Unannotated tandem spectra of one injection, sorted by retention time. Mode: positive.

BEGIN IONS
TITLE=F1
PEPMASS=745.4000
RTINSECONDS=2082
285.2137 163
544.4333 49
545.4568 999
546.5532 151
END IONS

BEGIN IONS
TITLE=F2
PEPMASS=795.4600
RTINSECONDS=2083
335.3301 109
336.3650 43
337.2707 98
593.4884 171
594.4747 656
595.4706 999
596.4897 122
END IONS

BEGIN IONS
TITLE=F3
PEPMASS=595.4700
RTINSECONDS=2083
163.1472 40
171.0867 62
173.0740 91
175.1067 78
185.1696 55
186.9685 53
201.0860 56
241.1790 150
242.2260 40
243.2609 260
285.1263 41
318.3261 47
333.2682 155
334.2080 295
335.2316 999
336.2693 361
337.3488 852
338.3776 119
END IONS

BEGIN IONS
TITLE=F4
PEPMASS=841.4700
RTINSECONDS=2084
385.3235 525
386.3661 94
505.3822 51
641.4505 999
642.4705 229
778.5613 41
779.5173 55
END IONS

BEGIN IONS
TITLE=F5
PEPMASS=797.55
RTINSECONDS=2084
335.3299 53
336.2830 56
337.3671 87
338.3310 46
594.4813 62
595.4937 291
596.5119 999
597.5275 392
END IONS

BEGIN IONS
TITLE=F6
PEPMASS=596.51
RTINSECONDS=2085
175.1081 72
197.1952 48
236.1209 48
241.0358 98
242.1553 42
243.2161 172
244.1226 51
261.0595 89
262.1944 49
317.2488 65
319.3734 62
335.3308 676
337.3408 999
338.3334 653
339.2440 77
END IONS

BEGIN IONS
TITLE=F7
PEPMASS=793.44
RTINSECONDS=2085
333.2618 92
335.2755 134
337.2960 77
592.5876 105
593.4559 999
594.5342 115
END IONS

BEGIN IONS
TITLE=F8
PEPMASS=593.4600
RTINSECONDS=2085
161.1955 63
171.1058 48
199.2534 54
213.0378 44
223.2217 56
243.1086 102
245.2008 48
259.2082 55
333.2307 555
335.2487 999
337.3473 192
END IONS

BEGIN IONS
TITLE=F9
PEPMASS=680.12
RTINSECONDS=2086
485.0275 44
492.3322 47
503.3979 47
521.5584 49
550.3832 66
567.1676 78
568.3500 74
582.9953 58
591.3214 46
606.5360 43
618.6208 45
619.5941 161
620.5123 59
621.4633 129
623.1926 323
624.4885 137
632.9534 70
634.4424 43
650.5051 48
660.8151 140
661.4310 999
662.3729 543
663.3705 170
670.0866 48
END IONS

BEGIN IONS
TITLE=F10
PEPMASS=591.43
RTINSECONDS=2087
161.1302 64
167.1718 45
169.0904 42
171.0951 40
173.1571 154
175.0878 77
183.1392 44
187.1438 44
211.2282 42
215.0296 68
229.0757 42
239.1923 123
241.2405 68
243.2107 193
249.2591 50
257.0294 70
331.3550 125
333.2291 625
334.1779 70
335.2682 999
385.3622 49
415.4736 77
481.3401 52
517.7052 58
END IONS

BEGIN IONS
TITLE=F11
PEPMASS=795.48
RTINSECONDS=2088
335.2990 138
336.3248 45
337.3369 120
593.5015 223
594.5039 842
595.5016 999
596.4338 124
END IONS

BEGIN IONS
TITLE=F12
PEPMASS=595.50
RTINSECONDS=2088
161.1060 45
187.1670 53
241.1373 72
243.1658 127
261.1769 53
317.3039 54
319.3297 83
333.2430 138
334.2585 285
335.2266 999
336.2451 486
337.2545 782
338.3862 60
END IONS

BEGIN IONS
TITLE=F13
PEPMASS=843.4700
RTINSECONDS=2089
385.2670 402
386.3615 148
641.4557 409
642.4533 476
643.4682 999
644.5655 176
END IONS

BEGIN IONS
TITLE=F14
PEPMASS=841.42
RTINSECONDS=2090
385.3065 457
641.4639 999
642.5306 159
778.4146 61
779.5244 63
822.6521 42
END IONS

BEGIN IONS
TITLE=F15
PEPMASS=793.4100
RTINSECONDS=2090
333.2949 86
335.2961 144
337.3412 54
592.7090 151
593.5012 999
594.4128 57
END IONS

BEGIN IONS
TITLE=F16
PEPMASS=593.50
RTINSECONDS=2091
171.0505 75
173.0205 65
199.1933 67
241.2325 82
243.3090 151
333.2210 524
335.3792 999
337.3782 170
END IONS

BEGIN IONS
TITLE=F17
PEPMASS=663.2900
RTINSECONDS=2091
247.2306 102
282.2907 42
331.0816 215
367.9481 87
436.7131 105
484.8969 67
550.4294 244
551.2693 452
579.1575 115
602.4509 160
606.3805 751
607.2837 999
618.3747 93
626.5092 90
627.3654 151
644.3792 220
645.0573 93
END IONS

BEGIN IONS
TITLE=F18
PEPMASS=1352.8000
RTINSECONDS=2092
730.9422 101
816.5390 115
867.4509 100
995.0088 170
1079.4939 195
1107.3091 109
1151.5938 407
1187.5974 91
1215.7072 97
1233.8488 111
1246.5919 219
1250.0535 175
1272.5889 356
1279.9307 524
1290.2280 188
1291.4282 413
1309.8459 130
1315.1394 104
1317.8624 246
1320.1375 126
1322.9592 486
1323.7256 674
1325.3831 402
1329.4675 251
1330.3616 999
1332.7791 208
1333.5907 132
1334.8772 479
END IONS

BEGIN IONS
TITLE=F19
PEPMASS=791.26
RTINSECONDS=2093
333.1981 113
335.3369 301
591.4247 999
729.4615 83
END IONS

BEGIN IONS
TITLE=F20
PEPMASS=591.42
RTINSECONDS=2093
161.0118 60
173.1802 50
183.0763 66
185.0520 118
187.1986 49
195.1075 47
239.2119 99
331.2998 143
333.2476 686
334.3153 73
335.3746 999
415.2189 57
441.5007 43
469.1950 42
END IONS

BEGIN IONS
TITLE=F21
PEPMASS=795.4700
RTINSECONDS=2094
335.3690 142
336.3818 53
337.3697 84
593.4336 240
594.4371 901
595.4837 999
596.6129 92
END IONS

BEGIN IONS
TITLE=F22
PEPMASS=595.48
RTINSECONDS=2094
174.0543 48
177.1217 66
185.0493 45
201.1285 41
211.2477 49
235.2155 46
239.2209 71
241.2546 73
242.2700 66
243.1250 171
244.2290 195
317.2778 113
318.3319 56
333.2798 239
334.2252 175
335.3257 999
336.2938 621
337.3727 942
338.3474 150
503.5391 50
576.2182 46
END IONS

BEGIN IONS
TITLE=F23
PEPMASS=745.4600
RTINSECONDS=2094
285.2041 132
544.6573 152
545.4609 999
546.4639 262
END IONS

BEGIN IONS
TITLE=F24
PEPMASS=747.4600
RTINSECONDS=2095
285.2654 96
545.4454 999
546.4678 690
547.5366 627
548.4847 55
END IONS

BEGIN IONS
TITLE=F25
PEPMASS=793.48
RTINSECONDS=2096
333.2628 97
335.3151 162
337.3962 55
592.6116 172
593.4759 999
594.4105 171
END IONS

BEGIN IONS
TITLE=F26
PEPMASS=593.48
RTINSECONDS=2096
171.0043 66
173.0630 53
185.2387 71
199.2085 40
241.2495 70
243.2595 75
245.2305 62
317.1976 52
333.2963 457
335.2239 999
336.3317 82
337.2776 184
END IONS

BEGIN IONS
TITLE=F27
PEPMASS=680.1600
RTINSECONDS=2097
394.1328 46
451.1075 44
459.1061 45
464.3426 50
484.8035 86
505.2888 44
529.9928 46
533.2161 45
591.7319 52
595.5604 46
605.4496 49
619.1931 92
621.1954 246
623.1607 272
624.2966 104
635.2501 59
636.3115 102
642.7404 63
644.1713 97
652.7271 54
660.2213 101
661.4434 999
662.4653 570
663.4096 317
664.1064 44
666.9905 60
668.8380 92
670.8723 79
END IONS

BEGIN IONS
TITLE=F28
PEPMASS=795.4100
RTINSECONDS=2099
334.2974 42
335.2969 135
337.3964 106
593.4330 279
594.4810 999
595.4653 955
END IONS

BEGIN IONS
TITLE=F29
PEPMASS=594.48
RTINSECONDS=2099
173.1858 48
182.9891 41
189.2349 52
213.2060 42
241.2698 83
243.1485 96
261.1125 59
262.1979 57
297.3267 42
317.3254 41
333.3245 330
335.2711 999
336.2485 405
337.3175 439
338.3273 74
END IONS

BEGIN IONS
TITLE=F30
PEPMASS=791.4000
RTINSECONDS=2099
333.2365 115
335.3108 199
591.3735 999
592.5034 75
729.5540 64
END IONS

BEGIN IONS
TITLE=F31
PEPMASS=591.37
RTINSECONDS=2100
171.0000 100
173.0031 78
185.0723 80
186.9957 86
197.1554 43
198.9966 65
213.2676 63
229.0854 57
231.2786 53
239.2438 107
241.2258 106
243.2632 97
257.0871 55
315.3688 98
317.3472 75
331.3141 112
333.2209 912
334.4142 89
335.2867 999
373.1301 42
401.2364 58
415.3965 54
END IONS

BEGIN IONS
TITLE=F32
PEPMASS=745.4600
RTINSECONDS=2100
285.2237 133
543.6088 54
544.6423 220
545.4695 999
546.5542 272
END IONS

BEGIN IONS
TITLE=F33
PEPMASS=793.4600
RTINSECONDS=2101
333.2258 70
335.2834 141
337.2825 53
592.6523 213
593.5016 999
594.5840 76
END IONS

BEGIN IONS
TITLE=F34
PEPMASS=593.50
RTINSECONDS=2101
171.0323 58
173.1667 88
185.1985 64
241.2049 55
243.2497 122
245.2529 41
317.2445 67
332.3447 42
333.3250 457
334.3718 107
335.3105 999
336.3416 161
337.3855 158
END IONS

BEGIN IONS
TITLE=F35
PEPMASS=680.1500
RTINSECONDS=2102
485.3694 159
503.1996 78
543.3619 60
561.8819 54
563.0516 68
567.2942 84
575.5333 48
580.3204 59
588.5087 55
605.2095 79
607.3677 72
611.5550 59
618.8652 158
619.9271 65
620.6706 52
621.3415 111
623.1104 320
624.3116 145
633.5858 101
641.7525 55
643.5324 192
644.4437 52
647.5707 137
648.9909 84
661.2759 999
662.4549 714
663.4446 701
670.5618 91
END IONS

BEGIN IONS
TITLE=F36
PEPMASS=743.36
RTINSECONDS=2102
201.0408 42
285.2385 226
543.4080 999
544.4990 101
681.4555 51
END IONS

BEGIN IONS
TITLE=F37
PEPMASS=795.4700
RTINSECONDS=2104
335.3477 96
337.2526 60
593.4703 225
594.4788 999
595.5212 765
596.5007 45
END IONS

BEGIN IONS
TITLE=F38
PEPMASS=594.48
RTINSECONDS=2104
173.0317 63
175.0824 58
183.0514 77
185.0557 92
199.1591 80
243.1878 152
244.1520 51
261.0677 60
316.3894 59
333.2258 399
334.3128 163
335.2930 999
336.3160 937
337.3184 458
338.2459 114
END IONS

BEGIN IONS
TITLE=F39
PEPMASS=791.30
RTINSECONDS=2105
333.2747 130
335.2922 203
590.5837 88
591.4727 999
729.4711 51
END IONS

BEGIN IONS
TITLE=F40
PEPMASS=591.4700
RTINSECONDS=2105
161.1375 45
171.1399 98
173.0211 55
197.2175 45
211.2512 48
213.0927 86
227.0718 44
239.1893 65
241.2047 96
259.2141 52
261.1992 54
331.2529 183
333.3745 947
335.2638 999
END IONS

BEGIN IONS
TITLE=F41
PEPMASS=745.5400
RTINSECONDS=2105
285.2241 126
543.4689 59
544.4543 226
545.4690 999
546.5495 330
END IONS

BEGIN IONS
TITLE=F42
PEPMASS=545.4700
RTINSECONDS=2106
173.0774 40
211.0214 48
243.1605 78
261.2644 52
285.1688 999
286.2333 331
317.2448 123
END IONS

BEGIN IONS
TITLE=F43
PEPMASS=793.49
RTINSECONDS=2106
333.3626 65
335.3077 183
337.3446 45
591.4805 73
592.4495 206
593.4568 999
594.5242 132
END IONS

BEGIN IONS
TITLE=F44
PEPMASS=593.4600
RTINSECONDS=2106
161.0481 43
171.0220 45
173.1465 107
241.2913 84
243.2009 83
333.2817 389
334.2729 79
335.3557 999
336.3528 60
337.3204 162
END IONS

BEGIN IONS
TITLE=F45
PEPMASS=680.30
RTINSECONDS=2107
566.9089 51
607.4975 71
619.2713 62
620.2888 49
621.6042 81
622.6061 47
623.2608 117
643.1269 48
661.3256 507
662.3275 198
663.4013 999
670.3768 62
END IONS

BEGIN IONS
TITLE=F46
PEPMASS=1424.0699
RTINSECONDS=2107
831.5783 63
1036.5284 58
1096.0227 107
1190.0247 87
1230.5548 61
1276.3274 431
1284.0044 254
1290.2603 149
1338.7593 405
1341.6094 86
1343.0677 77
1350.5408 289
1358.7988 59
1361.8153 86
1366.0225 618
1373.4285 999
1377.0164 231
1378.8755 83
1388.7046 95
1390.8827 490
1392.4098 266
1399.1708 364
1400.2230 741
1400.9554 179
1404.4480 126
1405.4562 191
1407.1779 85
1422.1039 594
END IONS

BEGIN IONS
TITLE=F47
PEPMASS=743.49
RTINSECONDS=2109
201.0128 41
285.2019 219
543.4415 999
544.5135 291
END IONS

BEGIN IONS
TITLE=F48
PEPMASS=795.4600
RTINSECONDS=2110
334.2772 48
335.2413 155
336.3105 75
337.3264 82
593.5645 328
594.4966 999
595.5320 758
596.5220 55
END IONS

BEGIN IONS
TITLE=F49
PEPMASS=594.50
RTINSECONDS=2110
171.1532 49
243.1862 116
317.2772 80
318.1944 44
333.3151 220
334.2509 112
335.2863 999
337.3718 330
338.3414 130
END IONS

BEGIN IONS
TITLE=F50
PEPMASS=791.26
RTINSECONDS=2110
333.3109 170
335.2843 202
589.4161 50
590.8938 226
591.5673 999
729.4747 42
END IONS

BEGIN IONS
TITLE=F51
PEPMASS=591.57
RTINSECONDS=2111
161.1835 54
171.1390 55
173.1234 66
183.0806 42
184.9976 95
199.0691 94
213.2159 70
239.2493 79
241.2333 128
243.2285 79
317.3380 44
331.1873 127
333.2518 999
335.3964 523
END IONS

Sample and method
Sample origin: Pelagomonas sp.
Acquired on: LTQ XL
Preparation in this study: Total lipid extracts of phytoplankton cultures analysed by LC-MS on an LTQ XL in positive ion mode.
Run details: method: LTQ XL, positive mode; medium: iron-free medium; strain: CCMP1756; extract: total lipid extract
Title: Eukaryotic marine phytoplankton cultures total lipid extracts positive mode
MassIVE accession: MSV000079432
